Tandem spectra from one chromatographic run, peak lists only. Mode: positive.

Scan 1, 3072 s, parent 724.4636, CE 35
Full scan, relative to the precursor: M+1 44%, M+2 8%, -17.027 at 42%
"m/z","intensidade"
"327.246","14"
"375.339","15"
"452.494","14"
"590.276","18"
"611.406","12"
"623.176","17"
"657.289","17"
"661.139","16"
"665.246","19"
"673.380","14"
"674.448","19"
"692.696","14"
"705.391","76"
"706.482","100"

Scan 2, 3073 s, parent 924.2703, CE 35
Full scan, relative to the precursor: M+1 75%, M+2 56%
"m/z","intensidade"
"281.155","25"
"325.118","27"
"327.194","14"
"341.160","63"
"355.118","90"
"371.045","43"
"429.050","100"
"502.965","15"
"580.802","14"
"779.510","21"
"888.200","76"
"888.945","17"
"905.281","22"
"905.921","27"

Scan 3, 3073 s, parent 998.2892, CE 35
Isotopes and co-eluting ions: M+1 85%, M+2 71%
"m/z","intensidade"
"326.238","35"
"503.111","35"
"657.298","33"
"664.570","35"
"690.446","42"
"719.573","36"
"744.384","92"
"762.796","100"
"852.528","33"
"884.608","35"
"951.739","54"
"954.874","35"
"962.469","94"
"979.648","82"

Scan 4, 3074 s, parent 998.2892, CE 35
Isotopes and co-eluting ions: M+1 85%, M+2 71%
"m/z","intensidade"
"311.319","22"
"428.904","28"
"495.969","33"
"618.155","37"
"681.346","24"
"721.926","24"
"743.455","36"
"815.464","23"
"837.406","35"
"897.254","23"
"914.929","48"
"963.338","100"
"966.125","31"
"980.708","39"

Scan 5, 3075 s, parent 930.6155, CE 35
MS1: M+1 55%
"m/z","intensidade"
"335.285","5"
"337.332","5"
"571.419","26"
"589.370","100"
"733.482","5"
"893.719","3"

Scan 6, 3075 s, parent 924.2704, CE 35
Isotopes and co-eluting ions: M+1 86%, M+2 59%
"m/z","intensidade"
"281.111","26"
"325.123","13"
"341.229","16"
"355.096","52"
"370.833","41"
"428.435","22"
"429.138","100"
"444.424","19"
"502.816","13"
"551.287","10"
"795.817","21"
"888.369","60"
"905.113","36"
"905.930","11"

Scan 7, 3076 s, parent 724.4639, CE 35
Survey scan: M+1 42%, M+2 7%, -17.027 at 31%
"m/z","intensidade"
"393.135","20"
"398.914","21"
"433.080","21"
"597.209","26"
"623.175","25"
"640.334","29"
"647.635","21"
"671.021","24"
"679.279","22"
"688.676","57"
"692.271","24"
"705.384","94"
"706.443","100"
"707.394","24"

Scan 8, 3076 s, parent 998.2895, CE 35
"m/z","intensidade"
"325.358","22"
"341.195","35"
"354.908","34"
"428.969","29"
"663.651","23"
"667.627","24"
"671.067","28"
"741.279","24"
"741.909","31"
"809.434","45"
"869.900","23"
"883.952","24"
"961.158","30"
"962.304","100"

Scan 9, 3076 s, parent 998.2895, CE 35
"m/z","intensidade"
"281.096","26"
"325.888","28"
"355.192","33"
"370.812","41"
"371.442","40"
"372.157","27"
"503.932","31"
"519.254","29"
"715.564","37"
"843.395","30"
"931.805","26"
"963.766","72"
"980.589","100"
"981.747","94"

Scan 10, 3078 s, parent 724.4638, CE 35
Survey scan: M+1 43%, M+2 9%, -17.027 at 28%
"m/z","intensidade"
"527.479","23"
"544.374","31"
"545.042","100"
"611.651","3"
"671.474","4"
"687.747","6"
"688.755","6"
"689.356","22"
"705.229","12"
"705.949","16"
"706.718","93"

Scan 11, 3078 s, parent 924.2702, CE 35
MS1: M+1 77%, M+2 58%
"m/z","intensidade"
"267.058","13"
"281.093","10"
"325.075","15"
"341.114","26"
"355.060","49"
"370.912","19"
"428.922","100"
"444.816","17"
"710.404","8"
"838.803","11"
"847.731","11"
"888.367","80"
"889.046","12"
"905.854","26"

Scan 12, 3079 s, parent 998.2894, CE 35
"m/z","intensidade"
"355.290","29"
"367.156","40"
"371.000","44"
"428.894","79"
"445.024","43"
"705.459","38"
"755.662","55"
"800.298","33"
"896.118","35"
"899.585","28"
"954.457","28"
"962.553","68"
"979.942","100"
"980.563","82"

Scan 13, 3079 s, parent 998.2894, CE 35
"m/z","intensidade"
"325.155","32"
"355.109","76"
"429.112","52"
"511.662","100"
"647.666","41"
"689.233","39"
"691.595","28"
"693.611","36"
"756.282","29"
"792.576","40"
"864.126","30"
"873.145","28"
"962.236","93"
"980.708","78"

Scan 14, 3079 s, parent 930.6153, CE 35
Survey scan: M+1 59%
"m/z","intensidade"
"373.942","31"
"431.149","31"
"527.419","26"
"569.818","46"
"589.435","35"
"663.506","35"
"719.393","29"
"741.379","29"
"820.074","39"
"831.545","64"
"883.301","100"
"894.725","68"
"911.606","53"
"912.477","95"

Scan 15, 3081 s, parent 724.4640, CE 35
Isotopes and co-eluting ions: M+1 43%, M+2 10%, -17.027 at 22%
"m/z","intensidade"
"527.390","17"
"544.295","14"
"545.124","100"
"688.698","9"
"689.341","26"
"704.635","4"
"705.539","15"
"706.676","100"

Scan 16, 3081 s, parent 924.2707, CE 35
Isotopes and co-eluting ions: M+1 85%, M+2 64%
"m/z","intensidade"
"266.822","17"
"281.143","30"
"324.971","29"
"340.892","49"
"355.092","36"
"371.056","38"
"415.468","12"
"428.879","100"
"444.871","45"
"502.975","13"
"518.802","13"
"724.638","17"
"807.896","13"
"888.595","38"

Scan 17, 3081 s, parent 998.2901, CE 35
"m/z","intensidade"
"341.080","58"
"355.120","38"
"428.973","50"
"446.447","26"
"534.022","21"
"690.740","27"
"705.335","33"
"745.057","46"
"798.558","41"
"841.782","21"
"913.795","27"
"937.773","39"
"962.599","100"
"979.418","50"

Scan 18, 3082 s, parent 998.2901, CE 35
"m/z","intensidade"
"282.090","49"
"328.026","41"
"341.125","100"
"356.265","49"
"371.238","64"
"415.325","61"
"428.815","58"
"502.763","67"
"621.899","46"
"679.652","54"
"837.918","61"
"859.694","42"
"911.521","49"
"962.488","77"

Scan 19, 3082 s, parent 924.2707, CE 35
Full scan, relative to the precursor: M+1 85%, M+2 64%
"m/z","intensidade"
"267.092","12"
"281.088","12"
"325.125","13"
"326.156","10"
"341.076","29"
"355.086","41"
"370.849","41"
"428.961","100"
"429.901","29"
"444.997","19"
"888.381","72"
"889.130","20"
"889.879","18"
"907.505","11"

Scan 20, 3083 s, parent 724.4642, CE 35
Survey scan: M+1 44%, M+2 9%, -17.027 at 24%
"m/z","intensidade"
"527.356","16"
"544.311","14"
"544.956","100"
"611.456","3"
"671.123","5"
"689.025","33"
"704.584","3"
"705.748","15"
"706.697","87"

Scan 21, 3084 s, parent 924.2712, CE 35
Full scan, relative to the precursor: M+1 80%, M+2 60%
"m/z","intensidade"
"267.272","20"
"281.155","15"
"324.987","43"
"341.122","48"
"355.086","83"
"371.000","39"
"428.900","100"
"444.910","19"
"485.459","15"
"742.586","11"
"872.213","15"
"888.446","72"
"889.238","14"
"905.461","19"

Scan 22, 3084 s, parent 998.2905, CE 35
"m/z","intensidade"
"325.242","55"
"341.078","92"
"355.052","35"
"370.804","37"
"583.453","63"
"599.095","72"
"687.839","100"
"741.906","39"
"785.653","56"
"826.996","34"
"887.140","40"
"962.378","63"
"965.594","38"
"979.631","34"

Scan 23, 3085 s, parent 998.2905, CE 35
"m/z","intensidade"
"341.120","32"
"355.067","46"
"439.203","38"
"518.686","42"
"641.498","35"
"643.128","35"
"688.860","32"
"721.277","59"
"833.648","29"
"915.079","37"
"944.379","33"
"962.482","43"
"963.151","100"
"983.297","27"

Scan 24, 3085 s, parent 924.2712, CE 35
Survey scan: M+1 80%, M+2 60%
"m/z","intensidade"
"281.172","17"
"325.078","15"
"341.044","45"
"354.955","44"
"356.140","19"
"370.929","26"
"429.033","100"
"430.030","36"
"444.846","38"
"502.797","22"
"724.763","14"
"888.487","94"
"889.418","33"
"906.718","26"

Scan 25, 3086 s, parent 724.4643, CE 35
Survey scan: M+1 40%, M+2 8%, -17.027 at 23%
"m/z","intensidade"
"265.167","4"
"527.344","21"
"544.421","27"
"545.135","100"
"613.283","3"
"677.380","4"
"679.224","4"
"688.550","6"
"689.179","50"
"690.120","3"
"704.808","18"
"705.611","25"
"706.290","40"
"706.907","74"

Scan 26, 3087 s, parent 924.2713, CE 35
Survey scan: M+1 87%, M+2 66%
"m/z","intensidade"
"267.010","8"
"281.077","12"
"324.990","21"
"341.183","25"
"354.931","54"
"371.064","18"
"428.987","100"
"445.118","12"
"503.089","14"
"518.046","15"
"887.660","7"
"888.444","38"
"895.846","8"
"905.812","9"

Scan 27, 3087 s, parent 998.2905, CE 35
"m/z","intensidade"
"341.102","29"
"354.955","29"
"429.387","28"
"490.416","59"
"502.759","93"
"525.243","34"
"681.343","35"
"719.253","46"
"757.121","41"
"763.467","37"
"809.478","53"
"911.904","38"
"951.226","37"
"980.034","100"

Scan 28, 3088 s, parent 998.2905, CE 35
"m/z","intensidade"
"326.159","32"
"328.039","35"
"342.363","48"
"355.079","41"
"400.033","100"
"430.122","28"
"664.182","30"
"834.248","31"
"836.321","37"
"898.031","41"
"903.646","29"
"952.962","37"
"962.558","77"
"963.570","80"

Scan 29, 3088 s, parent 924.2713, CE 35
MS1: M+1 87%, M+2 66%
"m/z","intensidade"
"266.973","18"
"281.290","11"
"325.022","16"
"341.300","28"
"342.150","8"
"355.043","54"
"370.974","16"
"429.020","100"
"430.081","28"
"502.788","8"
"650.913","7"
"888.659","67"
"889.667","18"
"907.279","8"

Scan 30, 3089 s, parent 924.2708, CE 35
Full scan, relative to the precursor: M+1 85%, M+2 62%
"m/z","intensidade"
"267.096","7"
"281.096","15"
"325.087","11"
"341.099","29"
"355.027","57"
"370.913","21"
"428.996","100"
"444.904","19"
"503.084","7"
"518.810","6"
"650.497","4"
"887.760","14"
"888.551","46"

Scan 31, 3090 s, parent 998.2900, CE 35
"m/z","intensidade"
"324.919","37"
"354.780","33"
"429.056","28"
"565.284","32"
"575.185","27"
"655.531","36"
"663.394","33"
"698.805","31"
"699.725","27"
"757.321","31"
"961.978","100"
"962.682","43"
"979.305","65"
"980.846","48"

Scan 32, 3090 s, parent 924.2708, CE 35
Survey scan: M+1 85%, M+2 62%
"m/z","intensidade"
"267.145","8"
"281.070","34"
"325.172","14"
"341.180","32"
"355.081","49"
"356.169","16"
"371.140","8"
"428.922","100"
"430.211","34"
"644.511","8"
"888.341","41"
"889.418","44"
"906.527","20"
"907.565","14"

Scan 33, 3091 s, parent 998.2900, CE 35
"m/z","intensidade"
"324.974","16"
"355.126","27"
"429.095","30"
"681.178","31"
"688.522","20"
"689.419","19"
"690.736","17"
"841.948","14"
"884.958","19"
"962.448","100"
"963.241","28"
"964.009","36"
"980.640","32"
"981.688","25"

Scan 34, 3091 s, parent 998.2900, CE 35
"m/z","intensidade"
"375.024","65"
"430.312","58"
"503.085","41"
"520.302","38"
"563.568","68"
"599.600","44"
"684.612","48"
"743.574","36"
"790.278","32"
"886.079","50"
"955.536","30"
"963.027","50"
"963.740","100"
"981.687","81"

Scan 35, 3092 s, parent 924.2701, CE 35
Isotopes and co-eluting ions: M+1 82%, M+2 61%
"m/z","intensidade"
"267.076","7"
"281.076","11"
"325.088","12"
"341.042","21"
"355.030","51"
"370.939","24"
"428.963","100"
"444.919","17"
"502.911","12"
"518.934","6"
"576.198","5"
"650.653","4"
"888.438","44"
"906.594","4"

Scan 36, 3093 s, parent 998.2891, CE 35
"m/z","intensidade"
"325.337","23"
"341.167","62"
"368.861","19"
"429.056","51"
"492.756","22"
"502.780","38"
"587.154","40"
"687.708","38"
"728.467","42"
"884.732","48"
"938.698","31"
"961.777","47"
"962.573","37"
"979.618","100"

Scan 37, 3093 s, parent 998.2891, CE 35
"m/z","intensidade"
"444.821","22"
"535.484","27"
"630.761","18"
"808.398","21"
"810.410","28"
"851.550","16"
"884.679","37"
"895.638","16"
"912.803","28"
"942.016","24"
"963.034","39"
"963.776","18"
"971.662","22"
"980.789","100"

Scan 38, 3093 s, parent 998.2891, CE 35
"m/z","intensidade"
"429.001","48"
"502.891","34"
"503.608","56"
"504.758","31"
"519.968","24"
"649.469","28"
"701.741","23"
"722.426","29"
"915.543","21"
"936.044","38"
"941.718","22"
"964.119","100"
"964.762","52"
"981.752","33"

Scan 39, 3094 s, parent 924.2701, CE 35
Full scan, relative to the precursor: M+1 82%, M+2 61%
"m/z","intensidade"
"267.148","15"
"268.092","13"
"281.145","17"
"325.030","13"
"341.148","33"
"355.003","59"
"370.909","26"
"428.877","100"
"430.117","22"
"444.797","13"
"518.984","8"
"888.501","82"
"889.601","22"
"907.551","11"

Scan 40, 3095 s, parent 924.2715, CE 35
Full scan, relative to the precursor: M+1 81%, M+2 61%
"m/z","intensidade"
"267.022","6"
"281.147","12"
"324.959","13"
"341.061","22"
"355.056","53"
"370.826","23"
"428.974","100"
"444.802","19"
"502.889","12"
"518.755","7"
"650.434","4"
"887.549","5"
"888.511","49"

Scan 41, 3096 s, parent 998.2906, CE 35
"m/z","intensidade"
"341.007","31"
"370.930","29"
"372.185","22"
"636.164","24"
"679.195","23"
"685.626","22"
"709.668","24"
"724.738","37"
"725.605","40"
"791.461","25"
"912.312","21"
"921.706","35"
"962.739","30"
"979.648","100"

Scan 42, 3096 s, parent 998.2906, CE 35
"m/z","intensidade"
"371.164","57"
"428.778","37"
"502.842","42"
"643.712","37"
"665.379","35"
"671.402","38"
"687.146","44"
"703.303","53"
"721.354","61"
"744.585","37"
"851.811","86"
"916.125","96"
"962.623","46"
"963.598","100"

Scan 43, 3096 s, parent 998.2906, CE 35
"m/z","intensidade"
"325.876","35"
"326.992","74"
"431.201","79"
"440.429","34"
"679.580","36"
"695.427","43"
"703.405","40"
"743.376","41"
"797.855","38"
"915.599","47"
"963.003","53"
"963.774","100"
"964.705","40"
"981.732","90"

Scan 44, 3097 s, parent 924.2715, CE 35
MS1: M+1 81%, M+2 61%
"m/z","intensidade"
"281.124","19"
"325.138","25"
"340.977","42"
"342.262","12"
"355.154","72"
"370.918","42"
"428.959","100"
"429.995","31"
"503.016","24"
"651.173","10"
"887.955","33"
"888.885","60"
"889.764","46"
"906.980","15"

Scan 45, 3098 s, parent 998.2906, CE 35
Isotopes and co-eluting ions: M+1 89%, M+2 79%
"m/z","intensidade"
"281.066","27"
"325.132","23"
"341.106","40"
"355.067","44"
"370.907","35"
"428.933","100"
"444.935","27"
"502.154","7"
"502.868","76"
"518.774","9"
"961.551","13"
"962.698","51"
"963.900","8"
"979.504","7"

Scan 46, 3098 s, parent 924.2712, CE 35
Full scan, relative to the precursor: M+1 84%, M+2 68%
"m/z","intensidade"
"281.159","20"
"325.155","23"
"341.100","94"
"355.140","100"
"371.064","45"
"429.000","98"
"445.030","21"
"519.002","25"
"647.536","16"
"668.574","14"
"848.836","15"
"888.087","33"
"888.842","34"
"905.645","30"

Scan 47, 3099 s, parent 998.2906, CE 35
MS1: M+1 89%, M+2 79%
"m/z","intensidade"
"347.335","45"
"398.368","48"
"428.975","69"
"429.802","89"
"502.707","85"
"520.203","37"
"601.429","37"
"649.925","39"
"818.479","100"
"896.926","45"
"945.080","56"
"945.700","84"
"948.253","47"
"962.491","73"

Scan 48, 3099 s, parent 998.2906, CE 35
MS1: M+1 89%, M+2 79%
"m/z","intensidade"
"329.102","22"
"355.135","30"
"429.020","69"
"429.972","43"
"444.862","22"
"503.153","23"
"503.923","36"
"561.449","25"
"707.606","30"
"818.747","22"
"837.140","30"
"855.694","30"
"963.541","100"
"964.701","100"

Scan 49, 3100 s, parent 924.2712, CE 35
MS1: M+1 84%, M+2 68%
"m/z","intensidade"
"281.054","17"
"325.169","12"
"341.158","32"
"354.928","44"
"356.111","12"
"370.858","17"
"429.045","100"
"429.975","20"
"444.830","18"
"650.460","8"
"887.621","9"
"888.511","61"
"889.617","22"
"906.935","11"

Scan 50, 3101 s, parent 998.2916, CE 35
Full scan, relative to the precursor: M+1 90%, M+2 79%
"m/z","intensidade"
"281.078","33"
"325.082","21"
"326.938","9"
"341.073","37"
"355.087","59"
"370.894","35"
"428.960","100"
"444.989","24"
"502.331","21"
"502.966","66"
"518.791","8"
"961.767","14"
"962.543","56"
"963.524","11"

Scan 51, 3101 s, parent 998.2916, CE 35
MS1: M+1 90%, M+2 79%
"m/z","intensidade"
"415.127","52"
"428.728","25"
"502.978","48"
"681.330","41"
"683.476","26"
"714.717","29"
"746.649","46"
"836.744","41"
"885.777","54"
"914.052","35"
"927.894","26"
"945.411","28"
"963.292","40"
"980.688","100"

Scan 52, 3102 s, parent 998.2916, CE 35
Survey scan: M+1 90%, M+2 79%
"m/z","intensidade"
"341.138","31"
"355.009","30"
"503.022","88"
"611.560","31"
"668.401","30"
"671.056","51"
"735.373","33"
"785.405","30"
"927.670","29"
"937.877","41"
"942.855","29"
"947.277","51"
"964.147","100"
"981.674","96"

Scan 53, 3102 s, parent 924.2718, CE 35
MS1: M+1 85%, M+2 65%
"m/z","intensidade"
"281.113","52"
"324.982","28"
"341.109","16"
"355.080","84"
"371.117","32"
"429.039","100"
"445.205","42"
"518.980","17"
"617.546","11"
"636.876","13"
"662.985","12"
"779.439","13"
"871.903","15"
"887.971","30"

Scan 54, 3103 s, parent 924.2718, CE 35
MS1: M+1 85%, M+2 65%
"m/z","intensidade"
"326.077","16"
"341.113","26"
"355.048","39"
"370.920","20"
"372.002","24"
"429.070","100"
"445.509","32"
"650.935","14"
"667.141","13"
"887.780","25"
"888.708","63"
"889.790","45"
"906.595","14"
"907.755","14"

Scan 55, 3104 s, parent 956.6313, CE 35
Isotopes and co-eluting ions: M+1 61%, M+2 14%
"m/z","intensidade"
"597.453","16"
"615.418","100"
"759.304","6"

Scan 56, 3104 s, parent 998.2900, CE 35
"m/z","intensidade"
"281.089","38"
"341.077","100"
"370.717","91"
"428.934","34"
"491.080","53"
"502.907","46"
"544.124","26"
"600.443","31"
"676.053","49"
"742.168","33"
"925.918","23"
"962.132","48"
"962.756","90"
"979.426","41"

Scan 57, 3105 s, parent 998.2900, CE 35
"m/z","intensidade"
"356.017","19"
"402.319","23"
"429.001","20"
"445.069","29"
"473.494","28"
"672.429","35"
"689.468","48"
"705.558","19"
"716.484","22"
"752.185","22"
"909.510","18"
"962.757","100"
"963.781","64"
"980.561","41"

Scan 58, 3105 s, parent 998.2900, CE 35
"m/z","intensidade"
"429.245","40"
"504.127","40"
"630.406","48"
"724.658","60"
"728.651","44"
"743.294","36"
"835.607","40"
"870.339","43"
"885.495","36"
"941.316","43"
"962.871","45"
"963.579","60"
"964.425","94"
"981.502","100"

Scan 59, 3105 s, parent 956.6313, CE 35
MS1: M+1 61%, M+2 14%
"m/z","intensidade"
"350.277","54"
"615.753","100"
"616.461","43"
"629.370","40"
"661.577","27"
"662.271","41"
"663.628","32"
"669.771","51"
"700.401","76"
"713.555","58"
"825.552","38"
"844.607","37"
"887.724","27"
"914.424","29"

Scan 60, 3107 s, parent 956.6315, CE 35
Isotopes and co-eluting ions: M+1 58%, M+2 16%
"m/z","intensidade"
"597.468","17"
"615.461","100"
"759.348","5"

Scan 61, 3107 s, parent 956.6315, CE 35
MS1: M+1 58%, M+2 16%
"m/z","intensidade"
"488.341","37"
"598.632","16"
"616.386","100"
"643.369","26"
"650.653","30"
"660.355","23"
"685.003","25"
"686.480","25"
"700.519","15"
"813.837","26"
"897.777","28"
"921.390","18"
"926.351","24"
"940.675","20"

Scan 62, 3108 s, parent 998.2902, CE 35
"m/z","intensidade"
"340.991","29"
"355.045","52"
"429.047","23"
"445.047","34"
"502.824","50"
"594.136","24"
"685.822","23"
"687.319","33"
"735.449","24"
"741.690","23"
"836.110","32"
"894.380","24"
"962.437","100"
"979.548","26"

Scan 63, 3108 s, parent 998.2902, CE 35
"m/z","intensidade"
"356.176","39"
"370.923","55"
"429.123","74"
"430.034","100"
"531.379","70"
"671.214","27"
"705.403","24"
"829.507","28"
"832.833","27"
"841.745","29"
"873.750","25"
"913.516","44"
"961.555","26"
"963.259","90"

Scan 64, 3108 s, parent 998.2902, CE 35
"m/z","intensidade"
"430.260","23"
"430.980","33"
"507.260","36"
"681.947","46"
"689.771","21"
"713.408","23"
"793.509","22"
"884.646","30"
"917.233","21"
"962.928","33"
"963.917","100"
"964.774","39"
"967.479","30"
"968.435","32"

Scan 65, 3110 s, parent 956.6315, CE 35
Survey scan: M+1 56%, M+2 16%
"m/z","intensidade"
"597.487","15"
"615.421","100"
"759.304","7"

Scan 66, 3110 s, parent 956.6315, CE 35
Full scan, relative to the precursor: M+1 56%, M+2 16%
"m/z","intensidade"
"355.365","30"
"616.555","100"
"660.342","25"
"686.183","64"
"700.557","62"
"758.976","44"
"759.601","41"
"765.988","26"
"770.586","25"
"811.809","57"
"861.414","28"
"867.882","32"
"921.712","41"
"939.042","62"

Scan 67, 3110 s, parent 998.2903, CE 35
"m/z","intensidade"
"327.119","16"
"355.154","26"
"429.077","100"
"485.499","22"
"502.756","24"
"659.736","13"
"796.191","12"
"856.210","20"
"867.009","15"
"927.672","16"
"962.054","32"
"962.844","52"
"980.083","16"
"980.791","27"

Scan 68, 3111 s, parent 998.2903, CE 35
"m/z","intensidade"
"309.223","54"
"355.112","24"
"371.362","44"
"503.021","26"
"647.438","49"
"682.059","23"
"702.403","29"
"743.721","35"
"759.686","30"
"809.758","35"
"869.266","33"
"945.199","49"
"963.586","100"
"980.630","45"

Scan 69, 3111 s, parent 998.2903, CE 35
"m/z","intensidade"
"325.154","35"
"343.148","53"
"430.111","36"
"502.520","37"
"505.074","48"
"525.233","47"
"679.706","45"
"739.708","43"
"813.387","49"
"932.008","37"
"932.815","40"
"940.116","44"
"963.692","100"
"964.821","64"

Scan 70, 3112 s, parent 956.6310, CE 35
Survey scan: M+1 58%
"m/z","intensidade"
"337.266","3"
"597.465","14"
"615.459","100"
"759.390","5"

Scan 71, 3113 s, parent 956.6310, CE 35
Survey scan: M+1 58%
"m/z","intensidade"
"395.460","18"
"474.458","23"
"593.209","29"
"597.394","19"
"598.776","27"
"602.607","30"
"614.987","17"
"615.885","41"
"616.687","100"
"699.409","34"
"762.537","25"
"913.452","33"
"938.939","20"
"939.727","27"

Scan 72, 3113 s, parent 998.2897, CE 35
"m/z","intensidade"
"325.217","21"
"341.160","17"
"355.063","37"
"428.876","17"
"445.148","19"
"502.772","100"
"650.306","20"
"828.326","16"
"859.817","21"
"865.999","33"
"884.815","18"
"951.879","14"
"962.622","97"
"980.090","15"

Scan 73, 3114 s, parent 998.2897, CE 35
"m/z","intensidade"
"326.951","47"
"355.199","40"
"428.731","36"
"430.218","59"
"445.538","36"
"729.297","31"
"743.622","63"
"746.527","39"
"845.409","30"
"900.119","56"
"962.147","77"
"963.432","100"
"980.553","29"
"982.698","36"

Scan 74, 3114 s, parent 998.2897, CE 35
"m/z","intensidade"
"355.025","28"
"371.915","48"
"445.455","32"
"446.277","21"
"502.829","62"
"689.655","25"
"758.623","29"
"771.707","49"
"797.240","30"
"868.634","39"
"882.767","36"
"933.215","30"
"964.000","100"
"964.861","55"

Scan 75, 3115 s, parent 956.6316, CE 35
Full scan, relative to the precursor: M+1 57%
"m/z","intensidade"
"597.477","14"
"615.418","100"
"759.389","6"

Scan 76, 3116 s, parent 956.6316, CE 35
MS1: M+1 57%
"m/z","intensidade"
"269.227","42"
"414.856","44"
"462.189","31"
"614.974","100"
"616.379","96"
"631.597","88"
"678.445","25"
"726.493","60"
"786.896","35"
"897.818","23"
"928.559","24"
"938.425","17"
"939.789","55"
"941.932","49"

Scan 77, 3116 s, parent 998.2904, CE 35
"m/z","intensidade"
"281.178","36"
"294.846","24"
"355.028","38"
"419.224","24"
"428.879","39"
"492.394","28"
"503.176","100"
"801.450","23"
"819.169","20"
"871.714","29"
"962.160","34"
"963.054","44"
"965.126","60"
"979.450","52"

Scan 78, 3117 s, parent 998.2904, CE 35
"m/z","intensidade"
"281.173","31"
"324.815","50"
"326.274","56"
"356.208","47"
"370.876","73"
"502.754","30"
"599.014","26"
"660.647","42"
"702.897","25"
"948.899","30"
"961.910","100"
"962.885","73"
"971.344","51"
"979.884","24"

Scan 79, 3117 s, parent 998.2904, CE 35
"m/z","intensidade"
"296.871","18"
"327.145","19"
"355.193","20"
"370.670","17"
"429.099","22"
"430.054","27"
"430.852","23"
"444.965","17"
"503.749","23"
"701.753","17"
"869.574","18"
"885.849","30"
"963.533","26"
"964.523","100"

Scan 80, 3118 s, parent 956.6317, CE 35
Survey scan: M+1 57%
"m/z","intensidade"
"597.460","15"
"615.451","100"
"759.256","6"

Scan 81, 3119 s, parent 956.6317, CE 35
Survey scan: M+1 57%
"m/z","intensidade"
"340.394","69"
"451.461","75"
"604.462","35"
"615.388","100"
"616.532","51"
"644.553","56"
"647.481","50"
"741.767","35"
"759.596","36"
"840.349","86"
"858.296","33"
"907.781","60"
"908.657","65"
"940.055","34"

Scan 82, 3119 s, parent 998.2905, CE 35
"m/z","intensidade"
"355.159","100"
"385.170","31"
"418.145","31"
"504.435","32"
"518.495","33"
"587.435","26"
"657.223","25"
"683.612","29"
"700.964","39"
"805.866","21"
"870.364","22"
"901.704","46"
"961.591","57"
"962.559","100"

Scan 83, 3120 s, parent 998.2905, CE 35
"m/z","intensidade"
"355.875","22"
"445.085","21"
"445.820","33"
"458.690","16"
"511.501","16"
"518.116","16"
"519.280","16"
"584.735","22"
"637.869","17"
"653.863","23"
"679.305","25"
"690.483","35"
"963.420","100"
"980.821","74"

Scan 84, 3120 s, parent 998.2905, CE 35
"m/z","intensidade"
"326.052","65"
"341.963","32"
"354.993","47"
"372.022","35"
"428.899","41"
"503.060","41"
"624.516","32"
"659.359","41"
"730.675","56"
"895.475","37"
"931.870","54"
"964.156","100"
"964.845","73"
"981.583","47"

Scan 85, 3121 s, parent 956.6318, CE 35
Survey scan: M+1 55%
"m/z","intensidade"
"597.480","15"
"615.412","100"
"759.239","6"

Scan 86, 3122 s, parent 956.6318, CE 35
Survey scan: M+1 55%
"m/z","intensidade"
"597.648","18"
"598.524","17"
"601.476","12"
"615.525","100"
"616.496","51"
"641.681","13"
"649.554","9"
"658.507","15"
"700.523","27"
"777.522","16"
"891.027","28"
"896.711","17"
"897.796","8"
"939.138","32"

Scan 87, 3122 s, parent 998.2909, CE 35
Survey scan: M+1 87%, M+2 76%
"m/z","intensidade"
"325.098","34"
"341.233","100"
"355.228","28"
"428.974","27"
"645.450","26"
"657.435","31"
"689.121","58"
"724.891","28"
"741.456","44"
"793.765","25"
"951.169","28"
"952.776","24"
"962.271","46"
"979.823","60"

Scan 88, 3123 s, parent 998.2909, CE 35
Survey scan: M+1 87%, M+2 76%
"m/z","intensidade"
"341.200","39"
"354.766","59"
"355.437","38"
"428.995","60"
"502.984","36"
"503.970","62"
"518.899","21"
"718.754","44"
"730.838","31"
"789.733","26"
"928.506","31"
"962.513","100"
"963.626","34"
"980.687","29"

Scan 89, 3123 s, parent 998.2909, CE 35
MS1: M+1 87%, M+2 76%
"m/z","intensidade"
"325.005","33"
"326.024","43"
"341.090","48"
"371.049","33"
"559.536","31"
"602.698","26"
"641.554","28"
"646.807","28"
"675.620","40"
"720.294","32"
"870.402","27"
"963.816","100"
"964.487","43"
"981.294","74"

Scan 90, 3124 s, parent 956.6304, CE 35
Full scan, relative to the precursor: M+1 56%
"m/z","intensidade"
"597.459","15"
"615.442","100"
"759.274","6"

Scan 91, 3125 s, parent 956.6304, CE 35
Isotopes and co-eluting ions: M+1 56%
"m/z","intensidade"
"303.180","29"
"313.329","31"
"358.069","35"
"472.360","25"
"533.474","63"
"611.930","56"
"615.634","47"
"616.684","100"
"668.200","56"
"689.744","72"
"752.479","45"
"755.495","34"
"760.227","77"
"771.430","52"

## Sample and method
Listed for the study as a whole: Physcomitrium patens, blank sample
MS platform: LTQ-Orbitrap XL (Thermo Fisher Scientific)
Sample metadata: tissue: gametophore; organism: Physcomitrium patens; treatment: control; strain: Gransden
Dataset: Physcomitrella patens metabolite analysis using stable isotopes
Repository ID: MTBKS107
